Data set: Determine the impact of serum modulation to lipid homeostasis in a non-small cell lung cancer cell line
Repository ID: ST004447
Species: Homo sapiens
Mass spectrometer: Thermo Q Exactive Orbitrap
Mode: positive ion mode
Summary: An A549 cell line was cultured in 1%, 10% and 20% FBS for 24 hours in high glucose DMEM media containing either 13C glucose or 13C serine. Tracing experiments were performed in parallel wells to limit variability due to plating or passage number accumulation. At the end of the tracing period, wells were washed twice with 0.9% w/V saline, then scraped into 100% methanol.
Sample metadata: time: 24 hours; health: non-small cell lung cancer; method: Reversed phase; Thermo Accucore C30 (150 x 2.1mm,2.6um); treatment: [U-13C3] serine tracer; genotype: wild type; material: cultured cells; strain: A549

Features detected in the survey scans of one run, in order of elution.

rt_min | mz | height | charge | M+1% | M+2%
4.56 | 572.334 | 1.3e5 | - | - | -
4.58 | 503.296 | 9.8e4 | - | - | -
4.62 | 482.324 | 1.0e5 | - | - | -
4.68 | 520.340 | 9.0e4 | - | - | -
4.71 | 353.130 | 1.2e5 | 1 | 25 | -
4.72 | 361.235 | 1.0e5 | - | - | -
4.76 | 330.336 | 9.8e4 | - | - | -
4.77 | 360.232 | 4.2e5 | - | - | -
4.79 | 316.177 | 3.2e5 | - | - | -
4.81 | 488.359 | 2.7e5 | 1 | 15 | -
4.83 | 530.288 | 4.4e5 | 1 | 27 | -
4.86 | 332.201 | 1.6e5 | - | - | -
4.91 | 445.308 | 1.5e5 | - | - | -
5.06 | 309.349 | 2.0e5 | - | - | -
5.08 | 322.295 | 8.5e4 | - | - | -
5.44 | 400.342 | 1.5e5 | - | - | -
5.57 | 311.294 | 8.8e4 | - | - | -
6.00 | 498.345 | 2.0e5 | - | - | -
6.01 | 530.347 | 1.1e5 | - | - | -
6.05 | 556.441 | 1.1e5 | 1 | 34 | -
6.06 | 600.467 | 8.8e4 | - | - | -
6.07 | 518.321 | 1.9e5 | 1 | 24 | -
6.07 | 502.316 | 1.3e5 | - | - | -
6.08 | 524.334 | 2.0e5 | - | - | -
6.10 | 485.289 | 9.6e4 | - | - | -
6.15 | 512.415 | 1.1e5 | 1 | 33 | -
6.31 | 468.389 | 1.3e5 | - | - | -
6.47 | 480.308 | 1.1e5 | 1 | 27 | -
6.51 | 523.358 | 4.8e5 | - | - | -
6.51 | 424.363 | 1.3e5 | - | - | -
6.52 | 380.336 | 1.5e5 | - | - | -
6.52 | 363.310 | 1.0e5 | 1 | 24 | -
6.55 | 550.350 | 3.5e5 | - | - | -
6.60 | 336.310 | 2.5e5 | - | - | -
6.63 | 319.284 | 2.0e5 | - | - | -
6.67 | 551.354 | 1.0e5 | - | - | -
6.77 | 275.258 | 2.2e5 | 1 | 16 | -
6.81 | 292.284 | 2.2e5 | - | - | -
6.95 | 504.334 | 1.2e5 | 1 | 26 | -
7.02 | 508.303 | 1.1e5 | 1 | 33 | -
7.24 | 480.344 | 1.4e5 | 1 | 26 | -
7.40 | 482.360 | 2.3e5 | - | - | -
7.62 | 438.298 | 8.9e4 | - | - | -
7.67 | 330.246 | 3.1e5 | - | - | -
7.74 | 510.355 | 2.7e5 | - | - | -
7.78 | 358.367 | 2.1e5 | 1 | 21 | -
7.99 | 473.340 | 4.1e5 | 1 | 23 | -
8.37 | 419.236 | 1.0e5 | - | - | -
8.80 | 428.373 | 1.3e5 | - | - | -
8.83 | 430.389 | 1.5e5 | - | - | -
8.96 | 353.341 | 1.3e5 | - | - | -
9.06 | 270.315 | 5.8e5 | 1 | 19 | -
9.20 | 651.442 | 1.1e5 | - | - | -
9.25 | 650.438 | 3.1e5 | - | - | -
9.55 | 546.353 | 3.6e5 | - | - | -
9.58 | 584.473 | 1.1e5 | 1 | 39 | -
9.58 | 676.454 | 1.1e5 | - | - | -
9.60 | 547.356 | 9.2e4 | - | - | -
9.68 | 540.446 | 1.4e5 | 1 | 30 | -
9.81 | 496.420 | 1.4e5 | - | - | -
9.83 | 550.386 | 1.6e5 | 1 | 37 | -
9.95 | 482.324 | 1.1e5 | - | - | -
10.02 | 452.394 | 1.2e5 | - | - | -
10.13 | 408.368 | 1.2e5 | - | - | -
10.20 | 311.294 | 1.1e5 | - | - | -
10.27 | 347.315 | 9.9e4 | - | - | -
10.29 | 364.341 | 1.3e5 | - | - | -
10.45 | 320.315 | 1.2e5 | - | - | -
10.48 | 303.289 | 9.3e4 | - | - | -
10.59 | 532.366 | 1.0e5 | - | - | -
10.64 | 628.194 | 2.3e5 | - | - | -
10.72 | 629.194 | 1.1e5 | 1 | 63 | 26
10.92 | 244.190 | 3.6e5 | - | - | -
10.93 | 226.180 | 3.4e5 | 1 | 13 | -
10.94 | 408.308 | 6.1e5 | - | - | -
10.94 | 432.387 | 3.7e5 | 1 | 12 | -
10.96 | 228.195 | 3.3e5 | 1 | 15 | -
10.96 | 424.282 | 2.4e5 | 1 | 22 | -
10.97 | 250.177 | 1.2e5 | - | - | -
10.98 | 386.326 | 1.9e5 | - | - | -
10.99 | 209.153 | 2.0e5 | - | - | -
10.99 | 409.311 | 1.3e5 | - | - | -
11.01 | 473.281 | 1.2e5 | 1 | 27 | -
11.02 | 508.376 | 1.7e5 | 1 | 25 | -
11.20 | 510.392 | 1.4e5 | - | - | -
11.41 | 466.329 | 1.2e5 | - | - | -
11.45 | 538.387 | 1.7e5 | 1 | 31 | -
11.59 | 510.436 | 9.2e4 | - | - | -
11.60 | 358.277 | 2.0e5 | 1 | 23 | -
11.70 | 466.410 | 9.2e4 | - | - | -
11.74 | 298.310 | 1.8e5 | - | - | -
11.77 | 502.374 | 1.1e5 | - | - | -
11.78 | 409.311 | 1.1e5 | - | - | -
11.81 | 501.371 | 3.8e5 | - | - | -
11.81 | 386.326 | 2.2e5 | - | - | -
11.82 | 226.180 | 2.1e5 | - | - | -
11.83 | 228.195 | 6.8e5 | 1 | 11 | -
11.83 | 244.190 | 6.0e5 | - | - | -
11.84 | 250.177 | 1.3e5 | - | - | -
11.85 | 408.308 | 5.3e5 | - | - | -
11.85 | 424.282 | 2.0e5 | 1 | 26 | -
11.85 | 209.153 | 1.3e5 | - | - | -
11.90 | 524.302 | 1.6e5 | - | - | -
11.91 | 540.326 | 1.2e5 | - | - | -
11.95 | 523.299 | 4.0e5 | - | - | -
12.12 | 297.278 | 1.4e5 | - | - | -
12.16 | 379.281 | 8.6e4 | - | - | -
12.28 | 395.388 | 2.9e5 | - | - | -
12.31 | 412.414 | 1.4e5 | 1 | 27 | -
12.42 | 678.470 | 1.0e5 | - | - | -
12.46 | 295.299 | 1.5e5 | - | - | -
12.48 | 284.294 | 1.5e5 | - | - | -
12.50 | 379.318 | 9.5e4 | - | - | -
12.58 | 298.310 | 1.2e5 | - | - | -
12.62 | 393.297 | 1.2e5 | 1 | 24 | -
12.68 | 442.425 | 9.1e4 | - | - | -
12.71 | 629.195 | 3.7e5 | - | - | -
12.71 | 310.310 | 1.5e5 | - | - | -
12.80 | 522.204 | 1.5e5 | - | - | -
12.83 | 371.101 | 7.2e5 | - | - | -
12.84 | 630.192 | 2.5e5 | - | - | -
12.86 | 280.162 | 8.9e4 | - | - | -
12.87 | 422.326 | 1.6e5 | - | - | -
12.88 | 464.372 | 1.3e5 | - | - | -
12.89 | 454.292 | 7.1e5 | 1 | 25 | -
12.89 | 631.192 | 1.0e5 | - | - | -
12.89 | 450.357 | 9.8e4 | - | - | -
12.89 | 301.140 | 9.4e4 | - | - | -
12.90 | 1193.819 | 2.5e5 | 1 | 77 | 38
12.91 | 279.158 | 5.1e5 | - | - | -
12.91 | 408.310 | 1.4e5 | 1 | 35 | -
12.92 | 465.429 | 1.5e5 | 1 | 40 | -
12.92 | 520.435 | 8.5e4 | - | - | -
12.93 | 801.596 | 1.8e5 | - | - | -
12.94 | 547.360 | 1.4e5 | 1 | 41 | -
12.94 | 431.246 | 1.3e5 | - | - | -
12.94 | 435.321 | 1.1e5 | - | - | -
12.94 | 449.336 | 9.7e4 | - | - | -
12.95 | 821.522 | 2.0e5 | - | - | -
12.95 | 482.456 | 1.6e5 | - | - | -
12.95 | 492.403 | 1.1e5 | - | - | -
12.96 | 552.402 | 3.4e5 | 1 | 35 | -
12.96 | 675.507 | 1.0e5 | - | - | -
12.96 | 340.393 | 9.3e4 | - | - | -
13.07 | 373.098 | 1.1e5 | - | - | -
13.08 | 298.310 | 3.3e5 | 1 | 21 | -
13.13 | 416.373 | 2.1e5 | - | - | -
13.14 | 393.297 | 3.3e5 | 1 | 23 | -
13.14 | 311.294 | 2.9e5 | 1 | 21 | -
13.15 | 704.211 | 1.4e5 | 1 | 41 | 25
13.17 | 371.315 | 6.0e5 | - | - | -
13.17 | 388.342 | 3.2e5 | - | - | -
13.20 | 336.326 | 2.2e5 | 1 | 23 | -
13.22 | 341.305 | 1.3e5 | - | - | -
13.23 | 381.297 | 1.5e5 | - | - | -
13.27 | 369.351 | 1.3e5 | 1 | 29 | -
13.29 | 312.326 | 3.7e5 | - | - | -
13.52 | 704.211 | 5.6e5 | - | - | -
13.55 | 705.211 | 2.2e5 | - | - | -
13.58 | 401.341 | 1.4e5 | - | - | -
13.63 | 313.321 | 2.8e5 | - | - | -
13.68 | 312.326 | 1.8e5 | 1 | 23 | 31
13.71 | 538.145 | 1.7e5 | 1 | 39 | -
13.79 | 540.498 | 1.1e5 | 1 | 34 | -
13.80 | 549.416 | 1.0e5 | 2 | 59 | -
13.97 | 726.506 | 1.6e5 | - | - | -
13.97 | 406.389 | 1.2e5 | 1 | 21 | -
13.99 | 389.362 | 1.3e5 | - | - | -
14.01 | 441.334 | 1.5e5 | - | - | -
14.07 | 749.543 | 1.7e5 | 1 | 41 | -
14.12 | 538.423 | 1.6e5 | - | - | -
14.14 | 494.360 | 2.1e5 | 1 | 28 | -
14.15 | 342.336 | 1.2e5 | 1 | 28 | -
14.15 | 407.349 | 1.0e5 | 1 | 23 | -
14.24 | 460.414 | 1.8e5 | 1 | 34 | -
14.33 | 334.307 | 3.3e5 | 1 | 22 | -
14.34 | 357.383 | 5.9e5 | 1 | 21 | -
14.35 | 623.645 | 1.5e5 | 1 | 42 | -
14.36 | 369.428 | 2.3e5 | - | - | -
14.37 | 749.543 | 3.5e5 | 1 | 42 | -
14.38 | 459.417 | 1.1e5 | - | - | -
14.39 | 437.435 | 3.9e5 | 1 | 31 | -
14.39 | 596.222 | 2.9e5 | 1 | 46 | 27
14.39 | 454.461 | 2.8e5 | 1 | 31 | -
14.39 | 482.493 | 9.8e4 | 1 | 41 | -
14.41 | 589.225 | 6.0e5 | - | - | -
14.41 | 348.201 | 4.8e5 | 1 | 13 | -
14.41 | 596.327 | 2.7e5 | 1 | 36 | -
14.49 | 652.491 | 2.9e5 | 1 | 38 | -
14.51 | 552.197 | 1.5e5 | 1 | 42 | 24
14.52 | 464.431 | 2.2e5 | 1 | 26 | -
14.52 | 447.404 | 1.2e5 | 1 | 27 | -
14.62 | 752.522 | 2.3e5 | 1 | 46 | -
14.62 | 489.428 | 1.5e5 | - | - | -
14.64 | 484.472 | 1.9e5 | 1 | 36 | -
14.64 | 512.504 | 9.2e4 | - | - | -
14.68 | 524.504 | 1.9e5 | 1 | 36 | -
14.68 | 507.477 | 1.3e5 | 1 | 36 | -
14.75 | 678.506 | 6.0e5 | 1 | 37 | -
14.76 | 623.386 | 2.6e5 | 1 | 48 | -
